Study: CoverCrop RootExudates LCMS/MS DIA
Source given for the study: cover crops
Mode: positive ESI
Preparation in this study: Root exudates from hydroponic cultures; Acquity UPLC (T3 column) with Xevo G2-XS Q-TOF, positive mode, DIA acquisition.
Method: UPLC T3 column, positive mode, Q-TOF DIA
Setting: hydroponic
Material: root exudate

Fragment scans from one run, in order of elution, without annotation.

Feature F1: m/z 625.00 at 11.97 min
• 100.0761: 37
• 124.0873: 24
• 201.0469: 52
• 274.1598: 24
• 279.0935: 52
• 292.1158: 31
• 383.3135: 69
• 427.3392: 100
• 443.3342: 26
• 471.3655: 86
• 515.3919: 86
• 554.3685: 34
• 559.4182: 76
• 603.4444: 60

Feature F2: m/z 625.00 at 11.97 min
• 100.0762: 30
• 201.0469: 49
• 279.0944: 52
• 292.1146: 23
• 383.3127: 60
• 427.3394: 100
• 428.3440: 23
• 471.3648: 94
• 472.3692: 21
• 515.3923: 84
• 516.3961: 21
• 554.3692: 27
• 559.4174: 64
• 603.4433: 38

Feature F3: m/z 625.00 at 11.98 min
• 100.0763: 27
• 201.0465: 35
• 279.0949: 42
• 383.3125: 49
• 427.3394: 96
• 428.3437: 21
• 471.3657: 100
• 472.3690: 23
• 515.3916: 78
• 516.3957: 20
• 554.3683: 19
• 559.4177: 56
• 603.4430: 25
• 605.4055: 19

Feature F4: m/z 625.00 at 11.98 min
• 100.0762: 25
• 201.0465: 40
• 279.0938: 46
• 292.1161: 18
• 383.3127: 39
• 427.3389: 96
• 428.3425: 23
• 471.3654: 100
• 472.3693: 23
• 515.3919: 75
• 516.3951: 18
• 554.3702: 18
• 559.4181: 42
• 605.4064: 24

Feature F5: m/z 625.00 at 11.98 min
• 100.0759: 26
• 124.0870: 19
• 201.0467: 39
• 279.0942: 41
• 292.1163: 19
• 367.1906: 20
• 383.3127: 36
• 427.3397: 100
• 428.3423: 20
• 471.3655: 98
• 472.3680: 22
• 515.3917: 68
• 559.4178: 32
• 605.4042: 27

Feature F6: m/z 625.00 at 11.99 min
• 100.0760: 32
• 124.0871: 20
• 201.0470: 46
• 279.0937: 50
• 292.1169: 22
• 367.1904: 25
• 383.3137: 31
• 427.3398: 100
• 428.3428: 20
• 471.3654: 99
• 472.3680: 22
• 515.3917: 60
• 559.4207: 24
• 605.4053: 35

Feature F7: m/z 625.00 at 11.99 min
• 100.0756: 39
• 124.0873: 25
• 201.0469: 68
• 279.0937: 72
• 284.2960: 25
• 292.1164: 25
• 367.1897: 34
• 383.3142: 27
• 427.3396: 99
• 443.3348: 28
• 471.3654: 100
• 515.3911: 53
• 605.4044: 53
• 605.9059: 31

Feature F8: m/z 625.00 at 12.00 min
• 100.0759: 55
• 124.0866: 36
• 201.0463: 79
• 279.0942: 89
• 284.2946: 85
• 292.1155: 33
• 358.3484: 33
• 367.1906: 58
• 383.3131: 33
• 427.3387: 87
• 471.3658: 100
• 515.3911: 45
• 605.4050: 76
• 605.9094: 41

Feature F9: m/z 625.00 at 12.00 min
• 100.0760: 30
• 124.0876: 21
• 201.0467: 55
• 279.0937: 53
• 284.2950: 100
• 285.3006: 20
• 358.3473: 17
• 367.1902: 34
• 427.3393: 33
• 443.3347: 20
• 471.3649: 33
• 515.3909: 17
• 605.4045: 45
• 605.9055: 29

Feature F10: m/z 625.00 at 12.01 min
• 100.0760: 14
• 124.0877: 8
• 201.0471: 18
• 279.0940: 22
• 284.2955: 100
• 285.2992: 19
• 358.3463: 7
• 367.1908: 20
• 427.3405: 11
• 443.3353: 10
• 471.3663: 10
• 583.3896: 9
• 605.4062: 23
• 605.9058: 13

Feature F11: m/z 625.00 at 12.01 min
• 100.0760: 8
• 124.0875: 5
• 201.0470: 13
• 279.0940: 14
• 284.2952: 100
• 285.2983: 19
• 358.3478: 6
• 367.1896: 11
• 427.3394: 4
• 443.3329: 5
• 457.3498: 4
• 583.3903: 6
• 605.4050: 14
• 605.9064: 9

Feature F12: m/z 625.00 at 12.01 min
• 100.0762: 6
• 124.0868: 3
• 201.0468: 9
• 279.0942: 10
• 284.2953: 100
• 285.2986: 20
• 358.3477: 3
• 367.1892: 8
• 443.3339: 3
• 583.3915: 5
• 583.8920: 3
• 605.4060: 11
• 605.9073: 6
